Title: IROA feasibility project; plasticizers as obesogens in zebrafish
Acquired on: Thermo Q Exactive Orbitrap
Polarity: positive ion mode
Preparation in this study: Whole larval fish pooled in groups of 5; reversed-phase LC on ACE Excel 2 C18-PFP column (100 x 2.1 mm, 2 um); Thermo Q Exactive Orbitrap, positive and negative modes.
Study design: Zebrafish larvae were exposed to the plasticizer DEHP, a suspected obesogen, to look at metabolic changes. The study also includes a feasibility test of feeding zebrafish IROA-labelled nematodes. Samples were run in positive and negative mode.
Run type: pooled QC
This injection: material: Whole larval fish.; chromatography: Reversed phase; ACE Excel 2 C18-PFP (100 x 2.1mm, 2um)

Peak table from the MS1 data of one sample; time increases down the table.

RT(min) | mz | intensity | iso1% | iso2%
15.78 | 304.298 | 1.0e5 | - | -
15.78 | 81.520 | 4.8e4 | - | -
15.78 | 85.101 | 6.4e4 | - | -
15.78 | 136.087 | 3.8e4 | - | -
15.79 | 84.057 | 7.2e4 | - | -
15.79 | 71.082 | 3.8e4 | - | -
15.79 | 112.062 | 3.3e4 | - | -
15.79 | 83.080 | 5.4e4 | - | -
15.79 | 172.152 | 3.4e4 | - | -
15.80 | 784.581 | 3.9e4 | - | -
15.80 | 721.575 | 3.3e4 | - | -
15.80 | 84.057 | 6.7e4 | - | -
15.80 | 356.350 | 5.6e4 | - | -
15.80 | 99.512 | 5.1e4 | - | -
15.81 | 242.177 | 1.7e5 | - | -
15.81 | 90.976 | 1.4e5 | - | -
15.81 | 81.521 | 5.1e4 | - | -
15.82 | 331.284 | 1.0e5 | - | -
15.82 | 313.272 | 5.0e4 | - | -
15.82 | 127.111 | 2.4e5 | - | -
15.82 | 427.244 | 1.1e5 | 39 | -
15.82 | 94.065 | 5.3e4 | - | -
15.82 | 405.262 | 1.2e5 | 26 | -
15.82 | 109.101 | 4.1e4 | - | -
15.83 | 422.289 | 1.3e5 | 31 | -
15.83 | 646.538 | 5.2e4 | 62 | -
15.83 | 270.278 | 3.3e4 | - | -
15.83 | 85.076 | 1.8e5 | - | -
15.83 | 123.079 | 3.5e4 | - | -
15.84 | 111.522 | 3.6e4 | - | -
15.84 | 434.468 | 4.6e4 | 22 | -
15.84 | 90.507 | 3.4e4 | - | -
15.85 | 452.239 | 2.5e5 | 31 | -
15.86 | 85.076 | 1.8e5 | - | -
15.86 | 126.103 | 3.7e4 | - | -
15.86 | 113.071 | 3.6e4 | - | -
15.86 | 628.194 | 3.4e4 | 47 | -
15.87 | 242.391 | 8.0e4 | - | -
15.87 | 393.199 | 7.8e4 | - | -
15.87 | 83.041 | 4.2e4 | - | -
15.88 | 85.101 | 3.5e4 | - | -
15.90 | 85.101 | 3.2e4 | - | -
15.90 | 85.076 | 1.1e5 | - | -
15.90 | 758.566 | 4.2e4 | - | -
15.91 | 84.058 | 5.2e4 | - | -
15.91 | 434.466 | 4.0e4 | - | -
15.92 | 109.522 | 1.1e5 | - | -
15.94 | 85.076 | 1.3e5 | - | -
15.96 | 81.520 | 3.7e4 | - | -
15.96 | 71.085 | 3.5e4 | - | -
15.98 | 90.976 | 1.4e5 | - | -
16.02 | 85.076 | 1.5e5 | - | -
16.02 | 113.071 | 4.9e4 | - | -
16.02 | 123.080 | 3.7e4 | - | -
16.03 | 81.521 | 3.4e4 | - | -
16.03 | 259.189 | 4.5e4 | - | -
16.04 | 332.278 | 2.4e5 | 22 | -
16.04 | 337.235 | 2.9e5 | 23 | 3
16.06 | 88.076 | 1.2e5 | 6 | -
16.07 | 85.076 | 1.2e5 | - | -
16.08 | 313.273 | 1.8e5 | 21 | -
16.08 | 239.236 | 3.8e4 | - | -
16.09 | 256.263 | 2.1e5 | 20 | -
16.09 | 255.231 | 7.8e4 | 21 | -
16.10 | 389.266 | 7.5e4 | 32 | -
16.10 | 429.261 | 4.1e4 | - | -
16.12 | 90.526 | 8.7e4 | - | -
16.13 | 434.467 | 4.2e4 | - | -
16.14 | 85.076 | 1.2e5 | - | -
16.14 | 81.520 | 4.0e4 | - | -
16.15 | 427.243 | 4.9e4 | 27 | -
16.15 | 127.111 | 2.7e5 | 9 | -
16.15 | 422.291 | 5.6e4 | 35 | -
16.15 | 433.992 | 4.6e4 | - | -
16.18 | 282.279 | 1.3e5 | - | -
16.19 | 85.076 | 1.2e5 | - | -
16.19 | 98.071 | 3.4e4 | - | -
16.22 | 85.076 | 1.4e5 | - | -
16.25 | 85.076 | 9.1e4 | - | -
16.28 | 90.526 | 9.2e4 | - | -
16.28 | 702.215 | 3.3e4 | - | -
16.30 | 123.080 | 3.2e4 | - | -
16.31 | 81.520 | 3.3e4 | - | -
16.33 | 95.060 | 6.7e4 | - | -
16.33 | 88.076 | 1.1e5 | - | -
16.35 | 81.521 | 3.3e4 | - | -
16.36 | 85.076 | 9.6e4 | - | -
16.38 | 88.076 | 1.1e5 | 7 | -
16.39 | 462.360 | 2.4e5 | 28 | 7
16.40 | 85.076 | 1.2e5 | - | -
16.43 | 446.339 | 5.2e4 | - | -
16.44 | 85.076 | 1.5e5 | - | -
16.44 | 405.262 | 3.8e4 | 32 | -
16.44 | 422.291 | 3.4e4 | 32 | -
16.45 | 445.334 | 1.9e5 | - | -
16.45 | 88.076 | 1.2e5 | - | -
16.49 | 179.070 | 5.3e4 | - | -
16.49 | 85.076 | 1.3e5 | - | -
16.50 | 90.526 | 8.0e4 | - | -
16.50 | 88.076 | 1.2e5 | - | -
